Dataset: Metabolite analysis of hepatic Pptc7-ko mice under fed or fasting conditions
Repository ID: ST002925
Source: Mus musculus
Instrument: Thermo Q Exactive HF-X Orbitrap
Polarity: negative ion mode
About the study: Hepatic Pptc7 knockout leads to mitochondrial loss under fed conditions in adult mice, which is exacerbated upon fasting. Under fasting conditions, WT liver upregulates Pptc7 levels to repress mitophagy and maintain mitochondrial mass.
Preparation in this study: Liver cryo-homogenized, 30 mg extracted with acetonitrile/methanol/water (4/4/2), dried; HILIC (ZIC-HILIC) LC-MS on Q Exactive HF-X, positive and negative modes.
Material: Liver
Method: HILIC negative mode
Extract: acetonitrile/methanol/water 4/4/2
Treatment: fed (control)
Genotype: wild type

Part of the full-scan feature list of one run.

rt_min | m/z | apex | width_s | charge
8.20 | 146.8492 | 7.0e5 | 6 | -
8.20 | 147.0791 | 5.4e5 | 6 | -
8.21 | 124.0006 | 1.1e6 | 53 | -
8.22 | 146.9074 | 2.8e6 | 41 | -
8.22 | 110.9746 | 1.1e6 | 2 | -
8.22 | 130.0500 | 1.0e6 | 15 | -
8.22 | 205.8665 | 5.9e5 | 25 | -
8.22 | 140.9841 | 5.7e5 | 3 | -
8.23 | 203.8683 | 6.0e5 | 26 | -
8.26 | 313.9307 | 1.7e6 | 56 | -
8.26 | 147.9455 | 9.4e5 | 36 | -
8.26 | 165.9419 | 8.1e5 | 3 | -
8.26 | 82.9599 | 7.0e5 | 3 | -
8.26 | 195.9527 | 6.3e5 | 3 | -
8.26 | 192.9780 | 6.1e5 | 3 | -
8.26 | 162.9674 | 5.3e5 | 3 | -
8.27 | 84.9501 | 1.1e6 | 17 | -
8.28 | 116.0244 | 2.1e6 | 19 | 1
8.28 | 90.0267 | 1.8e6 | 33 | -
8.28 | 73.0284 | 9.5e5 | 17 | -
8.29 | 148.9056 | 1.3e6 | 21 | -
8.29 | 117.0182 | 9.0e5 | 6 | -
8.29 | 524.2994 | 6.5e5 | 5 | 1
8.30 | 85.0033 | 1.1e6 | 9 | -
8.30 | 141.1264 | 5.1e5 | 3 | -
8.36 | 116.9714 | 9.4e5 | 4 | -
8.36 | 216.8299 | 5.5e5 | 43 | -
8.37 | 288.0763 | 1.5e6 | 5 | 1
8.37 | 187.0969 | 1.3e6 | 3 | 1
8.37 | 140.9072 | 1.2e6 | 5 | -
8.37 | 226.0748 | 1.1e6 | 4 | -
8.37 | 141.1232 | 8.7e5 | 7 | -
8.37 | 136.9902 | 7.6e5 | 31 | -
8.37 | 146.8493 | 6.2e5 | 5 | -
8.37 | 188.0453 | 6.1e5 | 4 | -
8.38 | 99.0077 | 1.8e6 | 13 | -
8.38 | 111.0077 | 1.3e6 | 28 | -
8.38 | 272.0988 | 7.9e5 | 5 | 1
8.38 | 283.1637 | 7.5e5 | 3 | -
8.38 | 215.0644 | 7.4e5 | 6 | -
8.38 | 294.0934 | 6.2e5 | 5 | -
8.38 | 171.0655 | 5.1e5 | 3 | -
8.40 | 140.9855 | 7.6e5 | 9 | -
8.44 | 120.0373 | 9.2e5 | 41 | -
8.45 | 98.9480 | 1.0e6 | 39 | -
8.47 | 374.2445 | 8.8e5 | 2 | 1
8.47 | 171.1018 | 5.7e5 | 37 | -
8.50 | 148.9056 | 1.2e6 | 5 | -
8.51 | 134.0462 | 9.2e5 | 17 | -
8.51 | 218.1028 | 9.0e5 | 4 | 1
8.51 | 404.1922 | 5.3e5 | 8 | 1
8.53 | 296.6167 | 2.0e6 | 3 | 2
8.53 | 285.0854 | 1.2e6 | 5 | 1
8.53 | 594.2413 | 5.7e5 | 4 | 1
8.53 | 116.0495 | 5.2e5 | 5 | -
8.54 | 282.0841 | 2.4e6 | 5 | 1
8.54 | 99.0077 | 1.5e6 | 5 | -
8.54 | 256.0192 | 5.5e5 | 32 | -
8.55 | 84.9501 | 1.2e6 | 6 | -
8.55 | 91.0291 | 1.2e6 | 124 | -
8.56 | 131.0340 | 1.2e6 | 4 | -
8.57 | 85.0033 | 1.2e6 | 14 | -
8.59 | 212.0898 | 3.4e6 | 6 | 1
8.59 | 253.0310 | 1.9e6 | 39 | -
8.59 | 288.0764 | 1.1e6 | 5 | 1
8.59 | 272.0988 | 6.7e5 | 4 | 1
8.59 | 409.2358 | 6.0e5 | 6 | 1
8.59 | 129.9898 | 5.4e5 | 6 | -
8.60 | 103.0390 | 1.3e6 | 9 | -
8.61 | 148.9056 | 9.8e5 | 4 | -
8.61 | 140.9070 | 1.5e6 | 5 | -
8.61 | 141.1234 | 1.3e6 | 5 | -
8.61 | 99.0077 | 1.1e6 | 7 | -
8.61 | 140.9856 | 9.3e5 | 3 | -
8.63 | 116.9334 | 1.5e6 | 19 | -
8.63 | 234.9754 | 1.1e6 | 41 | -
8.63 | 184.0094 | 8.0e5 | 66 | -
8.63 | 317.9763 | 5.3e5 | 32 | -
8.65 | 103.0390 | 1.3e6 | 7 | -
8.65 | 141.0459 | 8.3e5 | 10 | -
8.66 | 235.9733 | 3.3e6 | 36 | -
8.66 | 167.9309 | 1.4e6 | 56 | -
8.66 | 136.9902 | 6.5e5 | 5 | -
8.69 | 127.0003 | 2.7e6 | 37 | -
8.69 | 141.1232 | 9.7e5 | 2 | -
8.69 | 134.0462 | 8.9e5 | 8 | -
8.71 | 148.9692 | 1.1e6 | 55 | -
8.71 | 147.9620 | 6.9e5 | 54 | -
8.73 | 116.0244 | 2.1e6 | 46 | -
8.73 | 99.0077 | 1.2e6 | 4 | -
8.74 | 223.0195 | 4.8e6 | 63 | -
8.74 | 79.9562 | 1.4e6 | 7 | -
8.76 | 143.0202 | 1.4e6 | 69 | -
8.77 | 119.9459 | 1.2e6 | 8 | -
8.79 | 305.0228 | 1.3e6 | 35 | -
8.80 | 283.0283 | 2.4e6 | 39 | -
8.80 | 202.0257 | 2.0e6 | 57 | -
8.80 | 99.0077 | 1.2e6 | 3 | -
8.80 | 141.1232 | 8.9e5 | 2 | -
8.80 | 189.0397 | 5.4e5 | 4 | -
8.81 | 124.0063 | 1.0e6 | 4 | -
8.81 | 148.9056 | 7.1e5 | 19 | -
8.82 | 103.0390 | 1.2e6 | 3 | -
8.82 | 404.1923 | 8.4e5 | 3 | 1
8.84 | 143.9904 | 3.1e6 | 63 | -
8.85 | 365.0312 | 5.5e5 | 33 | -
8.85 | 230.0463 | 1.7e6 | 6 | 1
8.85 | 85.0033 | 1.2e6 | 41 | -
8.85 | 140.9860 | 9.0e5 | 13 | -
8.85 | 306.0333 | 5.8e5 | 6 | -
8.86 | 99.0077 | 1.2e6 | 3 | -
8.87 | 141.1235 | 1.3e6 | 4 | -
8.87 | 103.0390 | 1.2e6 | 5 | -
8.87 | 147.0794 | 5.7e5 | 4 | -
8.90 | 181.0710 | 1.0e6 | 15 | -
8.90 | 245.0430 | 6.7e5 | 12 | 1
8.91 | 272.0621 | 1.5e6 | 12 | -
8.91 | 134.0462 | 8.3e5 | 8 | -
8.92 | 141.1262 | 5.9e5 | 2 | -
8.93 | 99.0077 | 1.2e6 | 5 | -
8.93 | 103.0390 | 1.2e6 | 8 | -
8.93 | 80.9641 | 7.3e5 | 4 | -
8.93 | 158.9880 | 5.3e5 | 68 | -
8.95 | 203.0224 | 2.6e6 | 59 | 1
8.95 | 381.0090 | 1.2e6 | 32 | -
8.95 | 174.9916 | 5.9e5 | 62 | -
8.96 | 299.0059 | 4.9e6 | 35 | -
8.96 | 135.9700 | 1.0e6 | 19 | -
8.96 | 220.9954 | 9.3e5 | 59 | -
8.97 | 79.9563 | 1.4e6 | 3 | -
8.98 | 141.0478 | 6.6e5 | 5 | -
8.99 | 124.0006 | 5.8e5 | 12 | -
9.00 | 139.9837 | 2.2e6 | 5 | -
9.01 | 75.0076 | 1.8e6 | 5 | -
9.01 | 99.0077 | 1.1e6 | 4 | -
9.04 | 140.9839 | 6.2e5 | 5 | -
9.05 | 116.0343 | 1.4e6 | 5 | -
9.07 | 218.0058 | 2.6e6 | 62 | 1
9.07 | 114.9353 | 1.8e6 | 8 | -
9.07 | 136.9902 | 8.4e5 | 40 | -
9.08 | 124.0063 | 3.0e6 | 4 | -
9.08 | 79.9562 | 1.7e6 | 4 | -
9.08 | 167.0123 | 9.3e5 | 4 | -
9.08 | 111.9461 | 8.5e5 | 6 | -
9.08 | 166.0171 | 6.9e5 | 6 | -
9.09 | 140.9075 | 1.5e6 | 2 | -
9.09 | 374.9919 | 1.3e6 | 50 | -
9.10 | 103.0390 | 1.2e6 | 6 | -
9.13 | 146.0812 | 1.0e6 | 5 | -
9.14 | 99.0077 | 9.1e5 | 4 | -
9.16 | 84.9501 | 1.5e6 | 28 | -
9.16 | 108.9954 | 7.5e5 | 2 | -
9.18 | 116.0343 | 1.8e6 | 4 | -
9.19 | 141.1232 | 8.7e5 | 8 | -
9.19 | 108.9954 | 2.7e6 | 4 | -
9.19 | 140.9073 | 1.2e6 | 6 | -
9.19 | 289.0597 | 5.8e5 | 4 | -
9.21 | 88.9689 | 6.0e5 | 5 | -
9.21 | 214.8276 | 5.6e5 | 5 | -
9.22 | 75.0077 | 2.2e6 | 8 | -
9.22 | 274.0607 | 1.2e6 | 6 | 1
9.22 | 258.0831 | 7.9e5 | 5 | 1
9.22 | 187.1080 | 5.6e5 | 5 | -
9.23 | 87.0077 | 2.4e6 | 7 | -
9.23 | 255.0718 | 1.2e6 | 6 | 1
9.23 | 198.0741 | 1.1e6 | 7 | 1
9.24 | 176.0920 | 3.4e6 | 5 | 1
9.25 | 217.0824 | 1.3e6 | 5 | -
9.26 | 367.1048 | 2.9e6 | 7 | 1
9.26 | 269.0875 | 1.6e6 | 13 | 1
9.26 | 165.0331 | 1.1e6 | 5 | -
9.26 | 326.1090 | 8.3e5 | 4 | -
9.26 | 102.0186 | 7.8e5 | 38 | -
9.26 | 98.0237 | 7.6e5 | 6 | -
9.26 | 144.0373 | 7.4e5 | 16 | -
9.26 | 219.9770 | 6.5e5 | 53 | -
9.26 | 366.1086 | 6.5e5 | 9 | -
9.27 | 180.0587 | 4.4e6 | 16 | 1
9.27 | 152.9949 | 3.1e6 | 4 | 1
9.27 | 114.0267 | 2.3e6 | 15 | 1
9.27 | 359.0145 | 1.1e6 | 52 | 1
9.27 | 321.0799 | 8.3e5 | 20 | 1
9.27 | 166.0171 | 8.0e5 | 4 | -
9.27 | 225.0610 | 7.5e5 | 15 | -
9.27 | 97.0284 | 6.6e5 | 18 | -
9.27 | 124.0063 | 6.5e5 | 4 | -
9.27 | 401.0752 | 6.4e5 | 6 | 1
9.27 | 321.0674 | 5.3e5 | 14 | 1
9.28 | 149.0446 | 2.3e6 | 16 | 1
9.28 | 95.0128 | 2.2e6 | 16 | 1
9.28 | 72.0161 | 8.4e5 | 14 | -
9.28 | 359.1191 | 6.7e5 | 11 | -
9.28 | 72.9920 | 5.5e5 | 59 | -
9.30 | 108.9954 | 1.5e6 | 2 | -
9.30 | 222.0613 | 1.2e6 | 14 | -
9.30 | 83.0128 | 1.1e6 | 18 | -
9.30 | 141.0038 | 1.0e6 | 9 | -
9.31 | 131.0340 | 4.0e6 | 17 | -
9.31 | 308.0984 | 2.6e6 | 3 | 1
9.31 | 125.0234 | 1.8e6 | 19 | -
